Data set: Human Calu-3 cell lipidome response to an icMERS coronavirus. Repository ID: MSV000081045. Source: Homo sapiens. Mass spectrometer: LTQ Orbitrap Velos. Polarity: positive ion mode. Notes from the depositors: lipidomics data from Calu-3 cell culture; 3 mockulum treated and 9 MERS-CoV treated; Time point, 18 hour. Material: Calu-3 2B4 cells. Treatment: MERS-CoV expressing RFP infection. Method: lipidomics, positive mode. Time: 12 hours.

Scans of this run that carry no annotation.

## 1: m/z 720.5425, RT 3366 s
peak_mz | 579.606 | 578.659 | 577.598 | 184.002 | 184.955
Abundance | 100 | 23 | 10 | 9 | 2

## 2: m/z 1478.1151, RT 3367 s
peak_mz | 718.677 | 760.753 | 786.795 | 692.698 | 774.725 | 717.919 | 732.757 | 744.735 | 943.801 | 1419.352 | 800.700 | 761.811 | 901.805 | 748.652 | 787.608 | 734.097 | 730.816 | 716.777 | 690.576 | 745.534 | 772.856 | 706.728 | 759.698 | 747.015 | 747.650 | 785.578 | 1460.213 | 734.758 | 868.876 | 874.571 | 925.478 | 762.818 | 803.811 | 801.750 | 915.771 | 535.461
Abundance | 100 | 69 | 23 | 22 | 12 | 11 | 9 | 9 | 7 | 5 | 4 | 4 | 4 | 4 | 4 | 3 | 3 | 3 | 2 | 2 | 2 | 2 | 2 | 2 | 2 | 2 | 2 | 2 | 2 | 2 | 2 | 1 | 1 | 1 | 1 | 1

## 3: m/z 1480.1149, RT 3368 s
peak_mz | 762.685 | 719.718 | 718.651 | 720.732 | 760.686 | 761.630 | 732.782 | 748.661 | 944.707 | 788.665 | 1420.057 | 786.715 | 1421.161 | 693.790 | 734.832 | 763.819 | 692.635 | 800.762 | 735.829 | 945.768 | 774.687 | 942.997 | 775.734 | 733.777 | 730.776 | 1418.635 | 746.680 | 801.877 | 696.423 | 844.609 | 901.607 | 574.981 | 1422.790 | 1334.123 | 903.589 | 737.007
Abundance | 100 | 86 | 79 | 78 | 72 | 65 | 44 | 40 | 36 | 30 | 23 | 20 | 18 | 18 | 17 | 17 | 16 | 16 | 15 | 15 | 14 | 13 | 13 | 13 | 11 | 10 | 9 | 7 | 7 | 7 | 7 | 6 | 6 | 6 | 6 | 6

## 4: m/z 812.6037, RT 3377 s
peak_mz | 184.015 | 184.992 | 752.621 | 751.603 | 753.607 | 186.005 | 628.608 | 627.590 | 605.685 | 725.605 | 524.438 | 525.450 | 207.921
Abundance | 100 | 17 | 13 | 3 | 2 | 2 | 2 | 1 | 1 | 1 | 1 | 1 | 1

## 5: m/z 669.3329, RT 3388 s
peak_mz | 295.279 | 652.262 | 340.043 | 277.271 | 650.113 | 650.889 | 151.101 | 181.182
Abundance | 100 | 87 | 37 | 10 | 4 | 4 | 1 | 1

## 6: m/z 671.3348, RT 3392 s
peak_mz | 654.402 | 295.284 | 297.349 | 653.772 | 342.098 | 340.089 | 341.110 | 652.375 | 278.291 | 277.259 | 151.089 | 298.065 | 627.291 | 252.183 | 197.184 | 579.834 | 138.075 | 123.030 | 293.718 | 650.979
Abundance | 100 | 69 | 33 | 31 | 27 | 13 | 13 | 12 | 5 | 3 | 3 | 3 | 2 | 2 | 2 | 1 | 1 | 1 | 1 | 1

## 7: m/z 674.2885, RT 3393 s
peak_mz | 311.258 | 674.290 | 364.260 | 266.283 | 237.225 | 336.219 | 590.653 | 121.100 | 183.102 | 526.103 | 122.901 | 339.322 | 273.172 | 339.301
Abundance | 100 | 92 | 12 | 9 | 7 | 7 | 7 | 6 | 6 | 6 | 6 | 6 | 5 | 5

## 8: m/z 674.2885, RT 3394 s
peak_mz | 364.251 | 656.615 | 311.292 | 655.681 | 657.571 | 362.171 | 644.475 | 614.498 | 336.330 | 390.401 | 613.698 | 296.255 | 191.102 | 629.581 | 392.680 | 581.358 | 509.532 | 585.673 | 342.931 | 512.403 | 298.234 | 250.014 | 347.289 | 335.347 | 632.473 | 359.361 | 263.247 | 600.935 | 637.509 | 638.509 | 321.234 | 461.430
Abundance | 100 | 43 | 31 | 14 | 8 | 6 | 6 | 5 | 4 | 4 | 4 | 4 | 3 | 2 | 2 | 2 | 2 | 2 | 2 | 2 | 1 | 1 | 1 | 1 | 1 | 1 | 1 | 1 | 1 | 1 | 1 | 1

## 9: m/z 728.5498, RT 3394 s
peak_mz | 364.292 | 365.295 | 363.290 | 366.267 | 95.085 | 267.287 | 266.285 | 338.277 | 109.101 | 587.541 | 337.274 | 121.101 | 710.542 | 268.292 | 339.282 | 96.089 | 107.085 | 123.117 | 135.117 | 93.070 | 97.101 | 340.292 | 110.105 | 669.486 | 290.258 | 163.148
Abundance | 100 | 70 | 54 | 9 | 5 | 4 | 4 | 3 | 3 | 2 | 2 | 2 | 2 | 2 | 2 | 2 | 1 | 1 | 1 | 1 | 1 | 1 | 1 | 1 | 1 | 1

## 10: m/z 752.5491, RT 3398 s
peak_mz | 393.323 | 611.621 | 392.341 | 394.335 | 734.636 | 365.308 | 364.298 | 360.289 | 366.313 | 388.343 | 361.297 | 359.278 | 733.634 | 389.330 | 390.306 | 387.355 | 391.352 | 363.401 | 693.618 | 267.258 | 295.355 | 294.360 | 362.336 | 627.660 | 708.612 | 268.284 | 416.419 | 732.680
Abundance | 100 | 75 | 75 | 51 | 46 | 44 | 38 | 28 | 19 | 18 | 17 | 15 | 14 | 13 | 11 | 10 | 6 | 4 | 3 | 2 | 2 | 2 | 2 | 2 | 2 | 1 | 1 | 1

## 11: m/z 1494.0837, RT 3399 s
peak_mz | 734.747 | 760.740 | 761.702 | 735.654 | 733.770 | 762.740 | 775.849 | 748.747 | 943.830 | 775.013 | 732.771 | 917.771 | 1435.278 | 750.305 | 776.728 | 918.825 | 422.474 | 1436.387 | 787.801 | 746.841 | 546.598 | 944.723 | 747.789 | 744.575 | 972.844 | 788.863 | 751.687 | 919.907 | 549.347 | 786.916 | 763.862 | 731.682 | 769.034 | 791.975 | 603.506 | 769.832
Abundance | 100 | 81 | 71 | 57 | 30 | 14 | 13 | 11 | 9 | 9 | 9 | 6 | 6 | 6 | 5 | 4 | 4 | 4 | 3 | 3 | 3 | 3 | 3 | 3 | 2 | 2 | 2 | 2 | 2 | 2 | 2 | 2 | 2 | 2 | 1 | 1

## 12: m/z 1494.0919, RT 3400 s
peak_mz | 760.648 | 734.666 | 733.693 | 732.703 | 761.681 | 774.637 | 748.770 | 775.745 | 1435.260 | 707.812 | 917.740 | 746.705 | 1434.371 | 747.754 | 706.703 | 786.830 | 762.790 | 943.940 | 768.727 | 603.725 | 627.733 | 787.754 | 916.839 | 726.690 | 944.840 | 719.738 | 788.770 | 776.893 | 745.581 | 945.861 | 721.818 | 902.005 | 972.945 | 708.733 | 927.907 | 1316.805
Abundance | 100 | 83 | 56 | 41 | 34 | 17 | 13 | 13 | 9 | 9 | 7 | 7 | 6 | 6 | 5 | 5 | 5 | 4 | 4 | 4 | 4 | 3 | 3 | 3 | 3 | 3 | 3 | 3 | 2 | 2 | 2 | 2 | 1 | 1 | 1 | 1

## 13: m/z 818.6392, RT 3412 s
peak_mz | 759.610 | 633.670 | 677.626 | 184.016 | 760.752 | 635.675 | 775.601 | 758.607 | 619.719 | 800.813 | 632.467
Abundance | 100 | 55 | 28 | 16 | 5 | 4 | 4 | 3 | 3 | 1 | 1

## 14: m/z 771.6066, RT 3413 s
peak_mz | 183.968 | 729.525 | 184.955 | 631.595 | 712.530 | 649.587 | 185.964 | 414.257 | 713.615 | 629.669 | 630.682 | 588.553 | 386.278 | 507.248 | 479.277
Abundance | 100 | 63 | 18 | 16 | 9 | 5 | 4 | 3 | 3 | 3 | 2 | 2 | 1 | 1 | 1

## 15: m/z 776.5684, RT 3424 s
peak_mz | 390.341 | 184.009 | 387.343 | 185.089 | 758.635 | 418.425 | 591.753 | 416.423 | 732.661 | 635.713 | 186.097 | 364.306 | 392.387 | 733.695 | 292.356 | 413.421 | 510.454 | 652.723 | 359.430 | 634.803 | 577.714
Abundance | 100 | 84 | 35 | 20 | 15 | 9 | 5 | 5 | 4 | 3 | 3 | 3 | 3 | 2 | 2 | 2 | 1 | 1 | 1 | 1 | 1

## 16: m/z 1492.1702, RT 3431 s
peak_mz | 774.635 | 718.636 | 788.679 | 732.619 | 957.698 | 1433.180 | 901.662 | 744.662 | 748.702 | 745.743 | 719.299 | 717.643 | 746.753 | 478.486 | 747.654 | 760.730 | 803.823 | 842.604
Abundance | 100 | 87 | 15 | 14 | 9 | 6 | 4 | 3 | 3 | 2 | 2 | 2 | 2 | 1 | 1 | 1 | 1 | 1

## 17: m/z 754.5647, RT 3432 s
peak_mz | 613.672 | 391.339 | 390.342 | 695.588 | 365.346 | 364.336 | 392.312 | 736.689 | 366.309 | 363.364 | 612.733 | 389.396 | 611.660 | 711.614 | 571.624 | 416.476 | 266.288 | 184.172 | 393.344 | 631.589
Abundance | 100 | 67 | 54 | 45 | 37 | 35 | 34 | 22 | 13 | 9 | 9 | 8 | 6 | 5 | 2 | 2 | 2 | 1 | 1 | 1

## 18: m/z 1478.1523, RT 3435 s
peak_mz | 760.677 | 718.623 | 761.665 | 719.626 | 774.672 | 775.734 | 732.625 | 744.641 | 734.641 | 733.684 | 1420.196 | 944.703 | 943.657 | 759.801 | 720.720 | 745.667 | 901.675 | 735.614 | 758.782 | 902.755 | 1419.101 | 721.601 | 478.471 | 846.872 | 918.768 | 749.727 | 885.705 | 845.787 | 884.801 | 804.762 | 803.830
Abundance | 100 | 87 | 71 | 63 | 15 | 11 | 11 | 9 | 8 | 8 | 7 | 7 | 6 | 5 | 5 | 4 | 4 | 4 | 3 | 3 | 2 | 2 | 2 | 2 | 1 | 1 | 1 | 1 | 1 | 1 | 1

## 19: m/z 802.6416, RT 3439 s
peak_mz | 184.058 | 185.058 | 603.656 | 390.436 | 416.412 | 784.770 | 413.354 | 442.434 | 186.035 | 743.688 | 617.661 | 444.535 | 744.821 | 387.360 | 742.864 | 784.108 | 537.529 | 758.776 | 464.548
Abundance | 100 | 18 | 11 | 10 | 9 | 5 | 5 | 4 | 4 | 3 | 3 | 3 | 3 | 2 | 2 | 2 | 1 | 1 | 1

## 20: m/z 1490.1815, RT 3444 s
peak_mz | 745.729 | 744.726 | 746.721 | 759.723 | 758.719 | 928.802 | 927.786 | 1430.323 | 760.736 | 1431.365 | 929.886 | 770.810 | 720.715 | 505.467 | 504.458 | 830.840 | 829.880
Abundance | 100 | 92 | 34 | 14 | 12 | 8 | 7 | 4 | 4 | 3 | 2 | 2 | 1 | 1 | 1 | 1 | 1

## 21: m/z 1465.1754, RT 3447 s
peak_mz | 720.660 | 744.651 | 721.647 | 745.636 | 758.655 | 734.684 | 746.637 | 719.685 | 759.654 | 927.659 | 735.650 | 718.662 | 1406.180 | 928.694 | 903.737 | 1405.169 | 747.662 | 904.770 | 902.829 | 733.756 | 504.443 | 732.649
Abundance | 100 | 62 | 49 | 41 | 11 | 10 | 9 | 8 | 7 | 6 | 6 | 5 | 5 | 5 | 4 | 3 | 2 | 2 | 1 | 1 | 1 | 1

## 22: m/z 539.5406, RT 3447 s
peak_mz | 282.304 | 281.307 | 283.263 | 300.280 | 299.301 | 301.294 | 521.564 | 284.261 | 310.331 | 520.640 | 254.268 | 311.325 | 253.249 | 309.322 | 255.263 | 328.321 | 267.331 | 272.340 | 239.184 | 271.319 | 327.356
Abundance | 100 | 58 | 53 | 29 | 17 | 15 | 14 | 8 | 7 | 6 | 6 | 5 | 4 | 4 | 3 | 2 | 1 | 1 | 1 | 1 | 1

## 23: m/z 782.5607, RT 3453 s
peak_mz | 723.622 | 627.639 | 641.654 | 183.999 | 599.632 | 723.001 | 724.602 | 577.710
Abundance | 100 | 67 | 37 | 20 | 19 | 10 | 1 | 1

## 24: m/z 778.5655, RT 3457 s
peak_mz | 393.353 | 392.371 | 390.354 | 760.694 | 394.341 | 386.345 | 389.400 | 387.340 | 385.335 | 759.701 | 184.055 | 734.594 | 637.664 | 185.022 | 294.336 | 186.034 | 391.250 | 719.705 | 464.497 | 388.770 | 490.478
Abundance | 100 | 73 | 70 | 48 | 45 | 38 | 27 | 24 | 20 | 16 | 6 | 4 | 3 | 3 | 2 | 2 | 2 | 2 | 1 | 1 | 1

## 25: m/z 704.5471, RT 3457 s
peak_mz | 340.292 | 341.295 | 339.289 | 184.073 | 365.265 | 366.268 | 314.276 | 364.260 | 313.272 | 315.279 | 267.288 | 704.551 | 266.254 | 686.530 | 121.101 | 216.770 | 515.522 | 175.931 | 563.533 | 458.944 | 228.215 | 147.161 | 621.948
Abundance | 100 | 58 | 53 | 45 | 12 | 8 | 7 | 7 | 6 | 5 | 5 | 4 | 3 | 3 | 2 | 2 | 2 | 2 | 2 | 2 | 2 | 2 | 2

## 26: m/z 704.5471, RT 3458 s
peak_mz | 365.294 | 364.295 | 366.285 | 686.633 | 340.301 | 341.292 | 339.321 | 685.648 | 391.307 | 392.285 | 390.311 | 184.000 | 563.598 | 266.318 | 684.829 | 314.346 | 313.278
Abundance | 100 | 68 | 51 | 38 | 29 | 18 | 16 | 9 | 9 | 7 | 6 | 5 | 4 | 2 | 1 | 1 | 1

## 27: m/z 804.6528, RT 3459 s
peak_mz | 184.073 | 605.550 | 185.077 | 186.078 | 663.536 | 146.982 | 745.516 | 265.251 | 102.055 | 649.520 | 164.008 | 95.085 | 619.566 | 125.000 | 97.101 | 109.101 | 386.276 | 121.101 | 366.299 | 135.117 | 187.081 | 267.267 | 307.304 | 105.910 | 424.698 | 471.577
Abundance | 100 | 49 | 22 | 16 | 5 | 5 | 5 | 4 | 4 | 4 | 3 | 3 | 3 | 3 | 2 | 2 | 2 | 2 | 2 | 2 | 2 | 2 | 1 | 1 | 1 | 1

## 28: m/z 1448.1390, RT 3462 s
peak_mz | 746.635 | 745.645 | 744.545 | 604.744 | 605.653 | 603.550 | 968.918 | 967.882 | 702.719 | 770.698 | 747.302 | 927.344 | 844.411 | 703.585 | 769.520 | 884.780 | 722.749 | 718.696 | 768.319
Abundance | 100 | 23 | 11 | 7 | 4 | 4 | 3 | 2 | 2 | 2 | 2 | 2 | 2 | 2 | 1 | 1 | 1 | 1 | 1

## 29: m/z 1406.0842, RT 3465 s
peak_mz | 703.555 | 702.567 | 364.281 | 704.709 | 365.235 | 339.275 | 340.306 | 926.881 | 925.980 | 563.630 | 562.640 | 684.494 | 366.340 | 953.028 | 561.566 | 924.743 | 686.659 | 564.314 | 1265.039 | 685.658 | 1388.791 | 391.257 | 393.160 | 743.646 | 1328.201 | 718.371 | 308.157 | 951.832
Abundance | 100 | 66 | 53 | 42 | 30 | 27 | 22 | 21 | 14 | 12 | 9 | 8 | 7 | 6 | 6 | 4 | 2 | 2 | 2 | 2 | 2 | 1 | 1 | 1 | 1 | 1 | 1 | 1

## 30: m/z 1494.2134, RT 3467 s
peak_mz | 747.734 | 746.756 | 748.720 | 761.773 | 760.766 | 930.823 | 1434.295 | 929.779 | 762.746 | 931.895 | 745.827 | 1435.280 | 720.784 | 832.944 | 749.867
Abundance | 100 | 80 | 28 | 14 | 11 | 8 | 6 | 6 | 4 | 3 | 3 | 3 | 2 | 2 | 1

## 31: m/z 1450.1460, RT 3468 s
peak_mz | 747.698 | 746.671 | 748.734 | 749.467 | 744.635 | 745.739 | 732.401 | 364.390 | 929.707 | 604.944 | 376.235 | 719.128 | 536.942 | 718.504 | 704.593 | 928.707 | 678.691 | 724.728 | 969.866 | 887.815 | 1086.948 | 702.655 | 605.867 | 706.688 | 720.919 | 1431.078 | 947.887 | 970.891
Abundance | 100 | 67 | 64 | 4 | 4 | 4 | 2 | 2 | 2 | 2 | 2 | 2 | 2 | 2 | 2 | 2 | 2 | 1 | 1 | 1 | 1 | 1 | 1 | 1 | 1 | 1 | 1 | 1

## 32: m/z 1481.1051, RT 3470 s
peak_mz | 184.073 | 125.000 | 185.076 | 277.125 | 1412.637 | 1005.596 | 605.346 | 200.084 | 232.105 | 913.941 | 201.018 | 858.012 | 158.063 | 509.803
Abundance | 100 | 10 | 6 | 4 | 4 | 4 | 4 | 4 | 4 | 3 | 3 | 3 | 3 | 3

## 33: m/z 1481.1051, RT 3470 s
peak_mz | 720.714 | 747.713 | 746.613 | 760.672 | 761.664 | 734.667 | 721.677 | 735.694 | 748.739 | 774.700 | 749.741 | 904.793 | 943.805 | 733.717 | 1422.321 | 763.753 | 944.615 | 884.700 | 736.641 | 762.657 | 732.774 | 775.755 | 1334.939 | 917.477 | 969.825 | 929.854 | 859.602 | 719.019 | 1318.917 | 918.891 | 903.803 | 479.672 | 886.112 | 696.467 | 962.841 | 1437.642
Abundance | 100 | 75 | 74 | 73 | 67 | 55 | 50 | 33 | 29 | 15 | 13 | 11 | 11 | 11 | 10 | 8 | 7 | 6 | 6 | 6 | 5 | 5 | 5 | 5 | 5 | 4 | 4 | 4 | 3 | 3 | 3 | 3 | 3 | 2 | 2 | 2

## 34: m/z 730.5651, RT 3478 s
peak_mz | 340.293 | 184.073 | 339.289 | 341.296 | 391.280 | 392.283 | 390.276 | 292.300 | 730.570 | 293.301 | 712.546 | 310.311 | 97.101 | 95.085 | 266.287 | 294.302 | 121.101 | 464.127 | 383.926 | 534.939 | 473.045 | 267.255 | 261.891 | 689.952 | 189.136
Abundance | 100 | 78 | 65 | 57 | 17 | 10 | 8 | 4 | 3 | 3 | 2 | 2 | 2 | 2 | 2 | 2 | 2 | 1 | 1 | 1 | 1 | 1 | 1 | 1 | 1

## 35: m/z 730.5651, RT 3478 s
peak_mz | 391.305 | 390.303 | 392.296 | 712.615 | 340.307 | 339.306 | 341.291 | 711.501 | 184.016 | 561.555 | 293.290 | 292.362
Abundance | 100 | 62 | 61 | 29 | 23 | 15 | 14 | 4 | 3 | 3 | 1 | 1

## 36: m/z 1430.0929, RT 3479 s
peak_mz | 728.638 | 702.618 | 390.348 | 729.692 | 951.842 | 703.586 | 364.220 | 950.863 | 339.322 | 587.562 | 588.784 | 391.413 | 561.769 | 727.533 | 710.672 | 462.415 | 365.219 | 562.694 | 980.122 | 711.497 | 684.623 | 868.771 | 293.314 | 1395.575 | 870.829 | 569.483 | 725.901 | 952.646 | 463.348 | 1290.054 | 820.883 | 310.253 | 747.610 | 413.332
Abundance | 100 | 82 | 60 | 57 | 30 | 29 | 28 | 27 | 24 | 21 | 12 | 7 | 7 | 6 | 5 | 5 | 4 | 4 | 3 | 3 | 2 | 2 | 2 | 2 | 1 | 1 | 1 | 1 | 1 | 1 | 1 | 1 | 1 | 1

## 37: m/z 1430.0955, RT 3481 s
peak_mz | 728.592 | 702.633 | 390.288 | 950.809 | 364.257 | 339.271 | 587.602 | 561.591 | 702.006 | 710.684 | 462.334 | 684.686 | 392.408 | 726.870 | 978.944 | 1289.118
Abundance | 100 | 55 | 40 | 36 | 21 | 20 | 14 | 10 | 9 | 4 | 4 | 3 | 2 | 2 | 1 | 1

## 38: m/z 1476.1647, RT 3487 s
peak_mz | 744.818 | 732.795 | 746.677 | 730.968 | 1417.406 | 774.726 | 786.777 | 758.762 | 772.783 | 732.092 | 747.645 | 916.030 | 870.919 | 996.851 | 773.636 | 927.733 | 955.899 | 718.803 | 480.512 | 733.480 | 1432.816 | 748.862 | 995.859 | 770.862 | 706.714 | 910.516 | 760.734 | 692.567 | 717.843 | 745.676 | 1458.638 | 707.690 | 756.926 | 613.847 | 716.671 | 476.277
Abundance | 100 | 97 | 48 | 22 | 22 | 19 | 16 | 16 | 15 | 11 | 9 | 8 | 8 | 7 | 7 | 7 | 6 | 6 | 6 | 5 | 5 | 5 | 4 | 4 | 4 | 3 | 3 | 3 | 3 | 3 | 3 | 2 | 2 | 2 | 2 | 2

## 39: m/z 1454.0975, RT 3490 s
peak_mz | 752.618 | 702.634 | 392.341 | 952.882 | 974.926 | 364.299 | 611.706 | 361.309 | 561.615 | 734.708 | 339.313 | 750.690 | 973.947 | 684.693 | 484.372 | 725.743 | 726.737 | 1002.844
Abundance | 100 | 33 | 31 | 14 | 13 | 11 | 10 | 7 | 7 | 4 | 4 | 2 | 2 | 2 | 2 | 2 | 1 | 1

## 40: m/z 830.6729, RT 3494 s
peak_mz | 631.744 | 771.762 | 184.036 | 689.691 | 645.646 | 787.628 | 605.594 | 812.898 | 772.638 | 647.628 | 771.096 | 226.132 | 470.408 | 185.101 | 707.840 | 770.240 | 773.665 | 629.903 | 661.717 | 446.437 | 524.499 | 445.397 | 543.905 | 796.020 | 668.653 | 767.080 | 574.624 | 813.679 | 357.280 | 360.416 | 795.059 | 625.587 | 703.253 | 186.096 | 458.275 | 518.392
Abundance | 100 | 94 | 88 | 61 | 58 | 33 | 26 | 19 | 16 | 15 | 11 | 10 | 8 | 7 | 7 | 6 | 5 | 5 | 5 | 4 | 4 | 4 | 4 | 4 | 4 | 4 | 4 | 4 | 4 | 3 | 3 | 3 | 3 | 3 | 3 | 3
